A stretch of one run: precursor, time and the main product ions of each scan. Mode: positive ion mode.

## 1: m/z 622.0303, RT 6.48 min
127.1481 | 64; 163.0862 | 73; 177.0918 | 69; 283.1532 | 63; 310.9314 | 64; 317.2082 | 60; 319.2275 | 63; 321.2387 | 444; 321.2907 | 71; 322.2539 | 123; 327.2029 | 134; 328.2328 | 65; 421.8256 | 80; 433.9748 | 89; 469.1764 | 61; 478.9990 | 68; 558.0080 | 61; 622.0309 | 999

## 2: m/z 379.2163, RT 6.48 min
80.9471 | 99; 120.9950 | 543; 193.0150 | 999; 211.0262 | 142; 219.0830 | 97; 227.0222 | 125; 268.1644 | 77; 319.2329 | 90; 319.2584 | 83; 321.2086 | 84; 327.2686 | 78; 332.2633 | 107; 343.2177 | 91; 355.2192 | 93; 356.1680 | 86; 361.2541 | 84; 362.3011 | 100; 379.2144 | 142

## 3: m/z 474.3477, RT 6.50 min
83.0211 | 202; 101.0960 | 155; 115.0753 | 175; 117.0905 | 651; 163.0715 | 191; 175.1362 | 999; 181.0893 | 146; 186.9943 | 177; 197.1839 | 124; 233.1709 | 274; 291.2169 | 294; 369.2225 | 124; 408.3470 | 179; 417.2459 | 133; 427.3244 | 188; 451.1304 | 130; 465.3625 | 126; 471.2669 | 188

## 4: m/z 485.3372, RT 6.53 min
111.0890 | 563; 117.0900 | 999; 158.1126 | 336; 175.1316 | 308; 210.9468 | 341; 228.1276 | 516; 233.1714 | 686; 246.1420 | 431; 259.8437 | 497; 291.2403 | 322; 315.1261 | 398; 321.2378 | 393; 365.1575 | 284; 389.2472 | 298; 401.1783 | 294; 437.1872 | 398; 458.9257 | 450; 483.2860 | 317

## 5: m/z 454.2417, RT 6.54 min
95.0830 | 63; 124.0517 | 51; 173.0089 | 56; 188.0277 | 102; 221.0824 | 45; 251.0224 | 112; 268.0391 | 100; 269.0327 | 62; 286.0551 | 468; 287.0492 | 83; 333.1421 | 83; 351.1449 | 58; 355.2148 | 62; 369.1687 | 104; 392.1775 | 44; 431.2271 | 44; 451.3387 | 53; 454.2417 | 999

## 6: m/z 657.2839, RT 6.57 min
133.0865 | 33; 134.0948 | 29; 151.0040 | 26; 266.0385 | 27; 268.0433 | 65; 269.0460 | 32; 286.0534 | 546; 287.0587 | 44; 292.1685 | 34; 303.0836 | 26; 379.2182 | 33; 452.0447 | 28; 454.2436 | 999; 454.3153 | 27; 455.2446 | 170; 456.2464 | 69; 654.9134 | 29; 655.3323 | 36

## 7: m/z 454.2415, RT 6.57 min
135.1023 | 178; 151.0145 | 201; 187.0191 | 167; 206.9480 | 153; 217.0574 | 153; 251.0160 | 190; 253.1881 | 158; 268.0393 | 462; 286.0532 | 265; 321.2366 | 174; 323.1369 | 151; 363.2072 | 165; 391.9497 | 155; 392.1734 | 315; 413.2391 | 160; 432.2689 | 272; 452.2899 | 354; 454.2419 | 999

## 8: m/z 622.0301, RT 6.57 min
99.0851 | 58; 141.1252 | 50; 191.9575 | 65; 269.9403 | 57; 289.9439 | 54; 321.2413 | 999; 322.2420 | 206; 322.3666 | 53; 324.1928 | 56; 339.1665 | 52; 364.9951 | 57; 393.9665 | 84; 397.1767 | 50; 430.0847 | 55; 581.4435 | 48; 619.4123 | 103; 619.4604 | 93; 622.0291 | 792

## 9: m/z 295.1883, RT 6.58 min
82.0257 | 192; 85.0994 | 177; 97.1027 | 187; 109.1071 | 256; 150.0589 | 237; 191.1758 | 74; 201.1592 | 58; 237.1564 | 121; 253.1843 | 153; 256.0589 | 84; 278.1945 | 32; 279.2338 | 150; 285.2080 | 240; 289.1664 | 248; 293.2210 | 111; 293.2550 | 330; 295.1895 | 999

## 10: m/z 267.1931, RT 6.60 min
85.0995 | 73; 95.0816 | 61; 104.9438 | 65; 109.0987 | 101; 133.9750 | 88; 163.1521 | 48; 204.0188 | 55; 209.0989 | 87; 226.1449 | 48; 267.1951 | 999

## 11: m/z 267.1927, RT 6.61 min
93.0624 | 37; 97.0035 | 161; 185.1847 | 59; 192.1833 | 44; 208.0939 | 32; 209.1903 | 67; 220.8803 | 32; 220.8998 | 47; 231.2054 | 44; 249.2537 | 56; 251.2363 | 47; 265.2119 | 55; 267.1933 | 999

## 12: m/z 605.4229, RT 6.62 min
117.0915 | 159; 133.0799 | 76; 257.2141 | 94; 277.1339 | 81; 286.0749 | 68; 307.1137 | 121; 307.2255 | 79; 309.1859 | 82; 321.2466 | 76; 329.2379 | 78; 341.2143 | 362; 389.2511 | 65; 435.1420 | 63; 459.1297 | 78; 514.5474 | 107; 603.3737 | 83; 603.5419 | 94; 605.4257 | 999

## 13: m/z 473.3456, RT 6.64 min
117.0918 | 33; 215.0894 | 49; 233.1494 | 30; 291.1807 | 30; 325.2715 | 24; 341.1821 | 45; 356.2006 | 29; 370.0778 | 38; 373.2090 | 32; 395.1470 | 35; 396.1583 | 44; 428.1815 | 25; 429.2563 | 49; 440.9543 | 28; 454.2072 | 30; 455.3306 | 26; 471.5652 | 28; 473.3457 | 999

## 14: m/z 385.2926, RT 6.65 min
178.9777 | 50; 267.0261 | 87; 268.0178 | 50; 273.9545 | 39; 283.0247 | 51; 284.0376 | 40; 296.9880 | 47; 301.0296 | 43; 314.1835 | 46; 327.0320 | 57; 339.2224 | 37; 343.0785 | 66; 351.3286 | 34; 383.1985 | 39; 383.2741 | 42; 383.2944 | 53; 383.3345 | 42; 385.2895 | 999

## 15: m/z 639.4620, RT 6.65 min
249.0463 | 33; 263.1988 | 42; 291.0861 | 35; 304.2292 | 38; 308.1472 | 31; 311.2734 | 47; 314.1772 | 34; 321.2359 | 109; 341.2123 | 999; 341.2723 | 34; 342.2107 | 102; 343.1503 | 51; 343.2247 | 62; 371.2418 | 35; 387.3529 | 34; 567.2433 | 37; 572.3184 | 32; 636.8434 | 33

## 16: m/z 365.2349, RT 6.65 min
123.0789 | 311; 133.0282 | 174; 161.0220 | 615; 179.0369 | 999; 184.9888 | 235; 195.0330 | 165; 195.1184 | 241; 210.9922 | 295; 211.0406 | 256; 293.1387 | 168; 319.2295 | 603; 323.1083 | 171; 342.9703 | 250; 345.2243 | 171; 346.7342 | 292; 347.2031 | 241; 349.2795 | 344; 363.2901 | 350

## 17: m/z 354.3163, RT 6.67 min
101.0456 | 402; 113.0798 | 323; 155.1054 | 343; 184.9419 | 353; 210.0306 | 313; 217.1163 | 412; 251.2889 | 685; 291.9744 | 278; 292.0477 | 283; 313.2886 | 263; 314.2999 | 551; 315.2274 | 214; 317.2833 | 636; 319.2666 | 323; 331.2973 | 999; 337.2807 | 293; 349.2844 | 268; 352.2565 | 303

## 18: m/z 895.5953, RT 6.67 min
260.1085 | 49; 328.8540 | 60; 334.1567 | 65; 338.9988 | 46; 383.1107 | 61; 405.2168 | 46; 459.2117 | 51; 473.3040 | 55; 481.2840 | 50; 550.1426 | 71; 619.3103 | 51; 630.3402 | 60; 639.1193 | 55; 659.3371 | 46; 680.6939 | 77; 798.4493 | 56; 886.6282 | 86; 895.5939 | 999

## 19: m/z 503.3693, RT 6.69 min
117.0911 | 999; 175.1303 | 392; 177.1190 | 81; 228.9981 | 69; 233.1749 | 163; 233.2247 | 65; 291.2124 | 145; 294.2530 | 107; 300.8542 | 65; 321.0786 | 93; 367.2729 | 86; 407.2998 | 75; 436.8120 | 88; 445.2637 | 133; 481.1291 | 71; 486.1042 | 73; 486.3476 | 99; 501.2865 | 197

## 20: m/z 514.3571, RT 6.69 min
81.0307 | 234; 115.0760 | 198; 117.0910 | 999; 129.0648 | 181; 160.0735 | 210; 175.1311 | 782; 201.0525 | 193; 233.1498 | 169; 233.1786 | 176; 282.2132 | 164; 291.2225 | 164; 313.2055 | 205; 321.2359 | 278; 371.9223 | 203; 447.2873 | 162; 487.3250 | 179; 495.3824 | 188; 496.3848 | 166

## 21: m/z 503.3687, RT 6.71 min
85.1011 | 76; 110.1042 | 82; 115.0745 | 113; 116.0801 | 86; 117.0906 | 999; 117.1176 | 81; 167.1338 | 78; 175.1293 | 293; 176.1380 | 98; 188.0261 | 83; 204.1559 | 97; 218.0625 | 82; 233.1716 | 291; 291.2146 | 104; 293.2369 | 72; 319.2250 | 80; 349.2591 | 115; 369.2854 | 88

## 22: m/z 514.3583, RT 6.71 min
81.0358 | 400; 117.0900 | 818; 149.1301 | 362; 176.1713 | 414; 197.1272 | 414; 233.1710 | 376; 251.1799 | 404; 291.2269 | 530; 313.2018 | 585; 341.2407 | 530; 349.2640 | 585; 367.2466 | 390; 390.2600 | 483; 445.2971 | 492; 466.0531 | 386; 481.0737 | 999; 484.0539 | 404; 487.3204 | 613

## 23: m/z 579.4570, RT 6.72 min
111.1021 | 172; 137.0576 | 164; 181.0538 | 146; 184.1225 | 136; 217.1631 | 154; 319.2233 | 999; 320.2268 | 314; 321.2443 | 829; 322.2461 | 142; 323.2534 | 134; 323.2726 | 140; 349.0308 | 172; 404.0988 | 136; 500.1634 | 162; 513.0902 | 168; 522.2139 | 223; 523.0803 | 142; 547.2383 | 152

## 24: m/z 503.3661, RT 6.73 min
99.0792 | 166; 101.0636 | 202; 101.0984 | 142; 117.0906 | 999; 132.0442 | 180; 146.1105 | 419; 159.1203 | 162; 175.1297 | 944; 183.0983 | 166; 217.1921 | 160; 233.1720 | 429; 295.0804 | 184; 302.1178 | 200; 310.1473 | 166; 374.1377 | 178; 411.3013 | 178; 459.2872 | 140; 501.2841 | 144

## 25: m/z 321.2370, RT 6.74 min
135.0108 | 999; 137.0057 | 68; 152.9918 | 79; 153.0217 | 281; 191.1728 | 56; 195.2085 | 56; 241.1993 | 30; 252.2006 | 56; 261.1801 | 44; 281.2101 | 55; 303.2355 | 57; 319.2253 | 98; 319.2608 | 56; 321.2372 | 291

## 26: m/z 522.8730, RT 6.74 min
117.0900 | 999; 135.0813 | 351; 149.0530 | 384; 161.0989 | 314; 217.1599 | 272; 219.1766 | 268; 242.9693 | 289; 282.2104 | 359; 292.2383 | 277; 387.0119 | 355; 387.2302 | 272; 445.5015 | 305; 483.1811 | 388; 498.4768 | 310; 508.4095 | 669; 509.9988 | 343; 515.3596 | 314; 521.0660 | 293

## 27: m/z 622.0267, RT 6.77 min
97.0999 | 60; 138.9256 | 78; 176.0309 | 76; 229.9221 | 72; 260.8937 | 57; 274.9469 | 68; 302.2414 | 192; 303.2281 | 55; 303.2523 | 59; 321.2375 | 90; 343.1915 | 866; 344.1926 | 170; 371.9807 | 69; 396.2969 | 56; 475.9985 | 56; 619.9004 | 84; 620.4237 | 71; 622.0264 | 999

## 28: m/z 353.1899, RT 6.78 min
95.0151 | 131; 99.0629 | 131; 123.1095 | 94; 149.0553 | 132; 169.1547 | 82; 176.1203 | 82; 212.8875 | 117; 220.0236 | 99; 237.0570 | 87; 265.2336 | 81; 275.2462 | 85; 312.1684 | 200; 313.2082 | 163; 329.9901 | 115; 331.3082 | 286; 339.2427 | 75; 341.1117 | 132; 353.1874 | 999

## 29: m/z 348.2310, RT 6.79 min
89.0578 | 201; 119.0874 | 999; 120.0976 | 158; 135.0249 | 148; 152.1586 | 215; 179.1761 | 100; 183.1700 | 137; 199.1519 | 113; 235.1008 | 123; 235.8938 | 43; 254.1546 | 176; 255.8646 | 160; 303.2372 | 152; 303.2657 | 135; 306.1793 | 51; 329.2875 | 111; 331.2163 | 115; 346.1608 | 142

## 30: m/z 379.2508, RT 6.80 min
103.0218 | 238; 115.0005 | 53; 119.0560 | 75; 162.0227 | 49; 169.1913 | 48; 170.2075 | 67; 175.0411 | 999; 176.0488 | 110; 193.0506 | 296; 195.0481 | 87; 269.1291 | 44; 321.2421 | 74; 355.2309 | 46; 360.2218 | 48; 361.2371 | 265; 362.2311 | 59; 363.2299 | 50; 377.3094 | 42

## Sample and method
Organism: Homo sapiens
Mass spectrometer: maXis
Preparation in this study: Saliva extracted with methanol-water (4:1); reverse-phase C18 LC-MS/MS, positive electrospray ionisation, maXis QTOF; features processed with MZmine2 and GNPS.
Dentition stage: Mixed
Extract: methanol-water (4:1)
Material: saliva
Clinical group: healthy, caries free
Method: C18 reverse phase, ESI positive, maXis
Study: Children Saliva
